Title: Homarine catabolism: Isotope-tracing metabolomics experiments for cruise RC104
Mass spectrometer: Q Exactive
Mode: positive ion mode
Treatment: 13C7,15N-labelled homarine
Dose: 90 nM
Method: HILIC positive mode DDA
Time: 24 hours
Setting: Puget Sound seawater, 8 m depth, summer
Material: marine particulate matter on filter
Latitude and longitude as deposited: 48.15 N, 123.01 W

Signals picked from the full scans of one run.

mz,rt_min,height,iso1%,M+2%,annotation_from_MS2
568.296,1.26,7.9e5,25,5,
392.191,1.41,2.9e5,20,3,C17H30NO9+
514.286,1.43,3.0e5,24,5,C22H44NO12+
408.223,1.43,7.9e4,21,-,
364.196,1.46,1.0e5,18,-,
384.295,1.49,7.8e4,-,-,
320.170,1.51,1.5e6,14,1,
380.279,1.54,1.2e5,26,-,
309.227,1.54,9.0e4,16,-,C15H33O6+
348.202,1.54,8.0e4,-,-,
352.248,1.54,7.8e4,18,-,
352.196,1.54,6.0e4,16,-,
326.254,1.56,7.3e4,18,30,
322.186,1.58,8.8e4,17,-,
350.217,1.61,1.5e5,16,9,
266.160,1.64,1.1e6,12,1,C11H24NO6+
249.133,1.64,6.0e5,11,-,C11H21O6+
99.044,1.64,5.3e5,5,-,
287.149,1.64,8.3e4,16,-,C14H23O6+
294.191,1.64,8.1e4,16,-,
410.202,1.64,6.5e4,20,-,
251.185,1.66,1.2e5,13,-,
460.276,1.71,6.0e4,20,-,C19H42NO11+
328.196,1.76,7.8e4,-,-,C13H30NO8+
99.092,1.76,5.7e4,-,-,
338.181,1.78,1.8e6,14,1,
366.212,1.78,7.2e4,16,-,
321.154,1.78,5.6e4,26,-,
156.138,1.83,9.1e4,10,-,
308.170,1.83,6.7e4,16,-,C13H26NO7+
370.259,1.83,5.8e4,21,-,C20H36NO5+
284.170,1.85,3.3e5,11,-,C11H26NO7+
267.144,1.85,1.5e5,14,-,
344.228,1.88,6.8e4,14,-,C14H30O8 [M+NH4]+
117.055,1.88,5.9e4,-,-,
300.201,1.95,9.7e4,10,-,C12H26O7 [M+NH4]+
289.248,2.00,6.1e4,18,-,
239.149,2.03,1.3e5,11,-,
244.191,2.03,1.2e5,12,-,C13H26NO3+
226.180,2.03,1.0e5,14,-,C13H24NO2+
256.175,2.05,8.9e4,-,-,C10H26NO6+
100.076,2.08,2.6e5,5,-,
133.086,2.15,2.5e5,7,-,
195.123,2.18,9.4e6,9,1,
212.149,2.18,2.4e6,8,1,
240.180,2.18,3.3e5,9,-,
130.086,2.18,1.6e5,8,-,
177.112,2.18,1.5e5,10,-,
89.060,2.18,1.1e5,-,-,
174.112,2.18,5.5e4,-,-,C8H16NO3+
302.196,2.20,9.9e4,17,-,
138.091,2.20,7.3e4,-,-,
114.092,2.30,1.2e6,6,-,C6H12NO+
289.128,2.30,6.4e4,-,-,C13H21O7+
356.191,2.32,1.7e5,13,-,
352.196,2.32,1.6e5,17,-,
396.274,2.32,1.5e5,25,-,C22H38NO5+
202.180,2.37,6.7e5,11,-,4-Hydroxy-1-(2-hydroxyethyl)-2;2;6;6-tetramethylpiperidine; C11H23NO2 [M+H]+
227.175,2.37,4.1e5,12,-,C12H23N2O2+
292.175,2.37,3.3e5,13,-,
229.107,2.37,1.2e5,-,-,
342.176,2.37,6.1e4,-,-,
478.316,2.37,5.4e4,-,-,
151.097,2.40,7.4e5,6,-,
168.123,2.40,6.1e5,5,-,
239.139,2.40,4.2e5,13,-,C12H19N2O3+
284.197,2.40,2.7e5,-,-,
312.165,2.40,1.4e5,-,-,
298.150,2.40,1.2e5,-,-,
264.144,2.40,6.8e4,-,-,
426.197,2.40,5.5e4,-,-,
280.175,2.42,2.6e5,-,-,
217.107,2.42,2.2e5,-,-,
252.144,2.42,1.5e5,-,-,
110.060,2.42,1.3e5,-,-,
249.133,2.42,1.2e5,-,-,C11H21O6+
173.081,2.42,9.5e4,-,-,
99.045,2.42,8.2e4,-,-,
284.170,2.45,9.5e5,13,1,C11H26NO7+
267.144,2.45,2.9e5,12,-,C11H23O7+
312.202,2.45,5.8e4,-,-,
144.927,2.64,6.5e4,-,-,
260.113,2.72,1.1e5,12,-,C11H18NO6+
96.045,2.77,3.9e5,6,-,
123.055,2.94,3.0e5,7,1,
87.056,3.36,9.0e4,-,-,
128.954,3.46,3.8e5,-,-,
252.109,3.76,1.1e5,13,-,Deoxyadenosine; C10H13N5O3 [M+H]+
121.040,4.03,8.8e4,8,-,
139.050,4.10,8.2e4,-,-,C6H7N2O2+
124.039,4.45,2.9e5,7,-,
214.064,4.72,2.6e5,9,-,
154.053,4.94,7.1e4,-,-,
268.104,5.01,2.7e5,14,5,
137.059,5.18,2.3e5,-,-,
139.059,5.18,1.2e5,-,-,
136.062,5.21,2.3e6,8,6,C5H6N5+
140.063,5.21,9.5e4,-,-,
139.065,5.21,7.8e4,17,43,
198.079,5.23,7.6e4,7,-,
182.081,5.31,2.0e5,10,-,C9H12NO3+
107.967,5.62,1.6e5,-,-,
114.066,5.62,5.6e4,-,-,
146.064,5.75,6.9e4,-,-,
199.111,5.85,1.7e5,-,-,
146.533,5.85,6.1e4,-,-,
154.053,5.87,5.0e5,6,-,
228.196,5.93,6.4e4,-,-,C13H26NO2+
154.044,5.93,5.8e4,-,-,
137.115,5.95,5.4e4,-,-,
190.102,6.02,1.6e5,-,-,
146.533,6.02,9.6e4,-,-,
146.108,6.04,7.5e4,-,-,
212.143,6.06,5.3e4,-,-,
146.042,6.08,7.3e4,-,-,
189.098,6.08,5.6e4,-,-,
144.075,6.12,4.0e6,-,-,
142.062,6.12,6.8e5,-,-,
94.066,6.12,3.2e5,-,-,
174.022,6.12,2.1e5,-,-,C6H8NO3S+
125.074,6.12,2.0e5,-,-,
100.079,6.12,1.9e5,-,-,
139.052,6.12,1.8e5,-,-,
141.059,6.12,1.7e5,-,-,
84.048,6.12,5.9e4,-,-,
93.058,6.12,5.4e4,-,-,
101.083,6.14,7.2e5,-,-,
203.125,6.14,1.9e5,-,-,
146.075,6.16,9.7e7,0,-,
138.055,6.16,3.8e7,8,-,
145.072,6.16,2.6e7,-,-,
145.078,6.16,1.4e7,-,-,
143.065,6.16,2.1e6,-,-,
204.129,6.16,7.9e5,-,-,
145.620,6.16,1.5e5,-,-,
203.131,6.16,1.1e5,-,-,
100.076,6.16,1.1e5,-,-,
147.080,6.16,1.1e5,-,-,
119.061,6.16,6.6e4,-,-,
100.075,6.16,6.5e4,-,-,
138.475,6.16,6.1e4,-,-,
137.636,6.16,6.1e4,-,-,
144.069,6.18,6.0e6,-,-,
142.068,6.18,1.2e5,-,-,
147.076,6.18,1.0e5,-,-,
100.086,6.18,9.5e4,-,-,
102.059,6.18,8.7e4,-,-,
143.072,6.20,6.3e5,-,-,
196.108,6.20,2.4e5,-,-,
168.057,6.20,8.7e4,-,-,
84.058,6.20,7.2e4,-,-,
64.016,6.22,1.7e5,-,-,
128.954,6.22,1.2e5,-,-,
60.064,6.24,6.2e4,-,-,
146.107,6.27,8.3e4,-,-,
108.081,6.27,5.9e4,-,-,
200.049,6.29,6.0e4,-,-,
146.533,6.31,9.9e4,-,-,
146.044,6.31,5.5e4,-,-,
146.108,6.33,5.3e4,-,-,
61.040,6.37,7.8e4,-,-,
90.092,6.39,1.1e5,-,-,
100.076,6.66,7.6e4,6,-,
166.086,6.75,2.3e5,13,3,C9H12NO2+
120.081,6.75,1.4e5,12,4,
140.959,6.78,7.2e4,-,-,
118.123,6.80,1.6e5,7,-,
174.136,6.80,7.0e4,8,-,
182.104,6.80,5.8e4,-,-,
188.092,6.87,2.0e5,11,-,C8H14NO4+
136.112,6.94,3.7e5,-,-,C9H14N+
137.046,7.02,9.0e5,7,4,
182.104,7.02,1.2e5,11,-,
99.056,7.12,6.9e5,4,-,
168.149,7.21,7.7e4,-,-,
144.102,7.23,9.6e5,7,-,C7H14NO2+
212.139,7.23,3.2e5,11,-,
132.102,7.30,9.8e5,6,-,C6H14NO2+
184.064,7.35,1.1e5,7,7,C5H14NO4S+
127.073,7.37,2.1e5,3,-,
76.076,7.39,1.9e6,3,-,
285.144,7.39,1.8e6,15,1,C13H21N2O5+
157.097,7.49,1.6e5,-,-,
112.051,7.51,4.6e5,4,-,
106.087,7.58,1.0e5,8,-,
144.982,7.62,4.5e5,-,-,
152.071,7.62,2.0e5,10,-,
119.083,7.71,1.6e5,-,-,
179.005,7.76,9.1e4,-,-,
118.110,7.78,6.3e4,-,-,
174.112,7.80,1.5e5,11,-,C8H16NO3+
118.065,7.82,3.7e5,-,-,
172.116,7.84,6.2e4,-,-,
118.419,7.86,1.8e5,-,-,
117.755,7.86,1.7e5,-,-,
60.064,7.86,7.2e4,-,-,
117.967,7.86,6.7e4,-,-,
176.139,7.89,4.6e5,8,-,C7H18N3O2+
204.123,7.89,2.5e5,11,-,C9H18NO4+
64.017,7.89,1.6e5,-,-,
